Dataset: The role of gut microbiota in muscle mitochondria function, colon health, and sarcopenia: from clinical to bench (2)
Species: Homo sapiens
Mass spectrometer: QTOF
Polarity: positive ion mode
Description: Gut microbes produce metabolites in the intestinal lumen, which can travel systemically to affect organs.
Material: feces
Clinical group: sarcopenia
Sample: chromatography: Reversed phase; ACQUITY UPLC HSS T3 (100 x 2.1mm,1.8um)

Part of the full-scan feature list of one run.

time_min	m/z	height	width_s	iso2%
11.35	335.255	6.9e2	3	-
11.37	87.044	5.3e2	19	-
11.42	185.115	9.0e2	18	-
11.42	591.259	4.2e2	4	-
11.43	107.967	3.9e2	24	-
11.45	415.320	4.9e2	14	-
11.46	328.321	6.7e2	3	-
11.46	455.312	3.3e2	6	-
11.51	81.070	3.3e2	3	-
11.52	417.336	4.8e2	12	-
11.53	167.070	6.7e2	6	-
11.53	207.102	5.6e2	8	-
11.53	439.319	3.4e2	5	-
11.54	483.357	4.2e2	6	-
11.54	165.090	3.4e2	2	-
11.55	463.260	2.9e2	3	-
11.56	871.582	8.4e2	4	-
11.56	408.307	3.9e2	2	-
11.56	455.331	6.5e2	5	-
11.56	658.508	3.1e2	8	-
11.57	228.196	4.4e2	4	-
11.60	107.967	3.2e2	5	-
11.61	455.313	7.1e2	4	-
11.61	185.115	6.3e2	4	-
11.63	429.371	4.0e2	10	-
11.66	575.466	3.0e2	5	-
11.68	395.313	8.0e2	3	-
11.68	529.889	3.4e2	23	-
11.70	487.360	4.7e2	18	-
11.70	413.324	4.0e2	6	-
11.71	396.347	4.2e2	5	-
11.71	399.307	3.4e2	12	-
11.71	501.374	2.9e2	2	-
11.71	599.462	2.8e2	3	-
11.71	383.313	2.8e2	2	-
11.73	600.466	2.5e2	7	-
11.74	443.334	5.1e2	23	-
11.75	469.328	8.8e2	7	-
11.75	445.292	7.4e2	4	-
11.75	440.335	3.1e2	2	-
11.76	107.967	3.0e2	6	-
11.76	429.334	5.8e2	3	-
11.80	599.461	3.4e2	5	-
11.81	393.297	5.4e2	3	-
11.81	405.298	2.9e2	3	-
11.82	685.433	4.4e2	11	-
11.82	501.374	2.7e2	5	-
11.83	593.275	8.7e2	5	-
11.83	351.213	3.3e2	3	-
11.84	695.520	4.2e2	6	-
11.84	158.964	2.9e2	6	-
11.85	597.447	5.7e2	18	-
11.86	511.283	2.9e2	3	-
11.93	429.333	3.8e2	7	-
11.96	438.378	3.0e2	7	-
11.96	468.388	2.2e2	2	-
11.96	614.482	3.2e2	12	-
12.00	87.044	3.1e2	5	-
12.00	540.447	2.8e2	5	-
12.04	570.915	7.5e2	4	-
12.04	130.159	5.4e2	19	-
12.04	228.129	3.3e2	9	-
12.05	101.071	6.6e2	2	-
12.05	487.360	4.6e2	5	-
12.05	457.350	3.3e2	4	-
12.05	511.283	2.7e2	3	-
12.06	327.227	7.4e2	3	-
12.06	447.285	2.9e2	2	-
12.07	409.230	4.9e2	3	-
12.07	319.223	2.9e2	2	-
12.08	184.889	6.3e2	2	-
12.08	229.141	3.7e2	6	-
12.09	244.954	5.6e2	2	-
12.10	491.232	4.8e2	2	-
12.10	158.964	3.8e2	16	-
12.12	278.955	8.4e2	2	-
12.14	141.040	6.2e2	2	-
12.14	381.297	5.3e2	11	-
12.14	436.943	4.2e2	12	-
12.14	342.960	3.9e2	8	-
12.15	578.958	7.6e2	9	-
12.15	354.941	7.0e2	8	-
12.15	457.283	5.5e2	4	-
12.15	175.028	5.8e2	15	-
12.15	812.932	3.7e2	3	-
12.15	736.946	2.6e2	2	-
12.16	418.946	7.9e2	4	-
12.16	315.964	7.0e2	5	-
12.16	590.914	6.9e2	3	-
12.16	512.930	4.2e2	3	-
12.16	345.054	4.1e2	4	-
12.16	576.934	4.1e2	3	-
12.16	200.023	4.0e2	4	-
12.16	333.017	2.8e2	3	-
12.17	187.064	8.3e2	7	-
12.17	102.969	6.3e2	7	-
12.17	592.910	3.7e2	2	-
12.17	532.926	3.4e2	4	-
12.17	70.992	2.6e2	2	-
12.18	199.001	6.7e2	8	-
